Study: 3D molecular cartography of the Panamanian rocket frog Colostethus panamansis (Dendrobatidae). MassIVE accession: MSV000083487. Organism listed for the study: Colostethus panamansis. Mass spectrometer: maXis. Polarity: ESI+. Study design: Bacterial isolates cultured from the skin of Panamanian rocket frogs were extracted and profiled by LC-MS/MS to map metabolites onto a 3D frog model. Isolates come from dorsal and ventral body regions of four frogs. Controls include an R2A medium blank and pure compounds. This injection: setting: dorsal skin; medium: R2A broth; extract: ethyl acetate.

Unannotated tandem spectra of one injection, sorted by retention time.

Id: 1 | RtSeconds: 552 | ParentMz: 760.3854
|m/z|相対強度 (%)|
|---:|---:|
|203.127|75|
|213.113|90|
|214.116|13|
|230.142|10|
|256.162|11|
|284.161|39|
|348.110|13|
|486.278|16|
|487.245|25|
|488.239|10|
|518.321|100|
|519.324|25|
|558.280|14|
|757.505|10|
//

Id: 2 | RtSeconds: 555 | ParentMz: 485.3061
|m/z|相対強度 (%)|
|---:|---:|
|120.094|9|
|132.118|47|
|133.120|5|
|141.082|11|
|154.090|6|
|172.136|4|
|197.153|100|
|198.156|12|
|217.162|7|
|225.151|6|
|243.165|63|
|244.169|9|
|245.160|63|
|246.162|11|
//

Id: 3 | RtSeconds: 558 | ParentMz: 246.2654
|m/z|相対強度 (%)|
|---:|---:|
|111.092|18|
|120.098|19|
|129.119|18|
|137.086|14|
|140.050|15|
|154.093|56|
|155.142|14|
|156.111|18|
|173.064|14|
|182.142|14|
|183.046|15|
|203.242|15|
|228.262|100|
|229.024|13|
//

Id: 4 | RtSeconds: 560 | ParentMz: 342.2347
|m/z|相対強度 (%)|
|---:|---:|
|112.062|5|
|118.103|18|
|120.098|8|
|129.082|28|
|132.120|10|
|138.108|10|
|152.125|7|
|166.103|4|
|181.117|4|
|183.136|100|
|184.140|14|
|197.152|86|
|198.158|7|
|211.133|7|
//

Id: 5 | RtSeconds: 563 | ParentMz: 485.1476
|m/z|相対強度 (%)|
|---:|---:|
|130.064|29|
|134.043|20|
|162.043|12|
|177.054|62|
|178.040|100|
|180.054|98|
|182.053|12|
|192.009|12|
|210.018|10|
|231.072|52|
|253.062|22|
|265.065|12|
|356.101|25|
|410.120|20|
//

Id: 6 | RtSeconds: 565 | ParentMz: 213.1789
|m/z|相対強度 (%)|
|---:|---:|
|96.090|4|
|114.059|8|
|114.110|11|
|125.098|4|
|138.040|4|
|140.161|100|
|141.161|8|
|153.104|4|
|168.161|12|
|170.132|5|
|183.176|4|
|185.097|4|
|185.182|5|
|211.176|8|
//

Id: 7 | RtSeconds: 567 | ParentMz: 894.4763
|m/z|相対強度 (%)|
|---:|---:|
|136.091|39|
|265.152|18|
|296.164|100|
|297.164|20|
|454.306|21|
|468.273|67|
|469.265|24|
|553.353|41|
|612.313|21|
|636.398|37|
|654.390|18|
|817.482|21|
|821.429|18|
|838.438|49|
//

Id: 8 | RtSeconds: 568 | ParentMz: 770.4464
|m/z|相対強度 (%)|
|---:|---:|
|199.127|20|
|217.164|33|
|227.132|35|
|244.120|11|
|245.150|39|
|246.155|18|
|280.159|27|
|326.211|16|
|344.226|100|
|360.250|9|
|379.250|21|
|399.243|11|
|421.215|10|
|588.364|9|
//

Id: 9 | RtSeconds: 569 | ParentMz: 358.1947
|m/z|相対強度 (%)|
|---:|---:|
|98.074|10|
|125.100|8|
|129.082|36|
|130.084|10|
|132.116|19|
|139.069|13|
|141.118|23|
|142.125|10|
|166.102|8|
|169.116|23|
|197.153|100|
|198.158|14|
|201.151|8|
|211.131|37|
//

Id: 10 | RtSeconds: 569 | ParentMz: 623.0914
|m/z|相対強度 (%)|
|---:|---:|
|289.980|8|
|331.995|15|
|333.992|6|
|352.005|11|
|354.003|6|
|394.020|22|
|414.029|15|
|416.022|15|
|456.045|20|
|476.054|24|
|478.048|33|
|540.076|100|
|541.078|12|
|558.086|31|
//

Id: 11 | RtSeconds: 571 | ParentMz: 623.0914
|m/z|相対強度 (%)|
|---:|---:|
|289.979|7|
|331.997|11|
|352.003|7|
|353.998|7|
|394.021|21|
|414.028|13|
|416.023|16|
|456.045|18|
|458.043|8|
|476.053|25|
|478.049|35|
|540.074|100|
|541.079|14|
|558.086|27|
//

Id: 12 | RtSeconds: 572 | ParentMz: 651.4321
|m/z|相対強度 (%)|
|---:|---:|
|136.079|13|
|183.170|21|
|197.152|13|
|211.172|24|
|239.171|11|
|280.237|36|
|308.237|13|
|322.216|40|
|326.248|9|
|330.248|30|
|409.299|10|
|419.275|10|
|427.308|100|
|428.314|29|
//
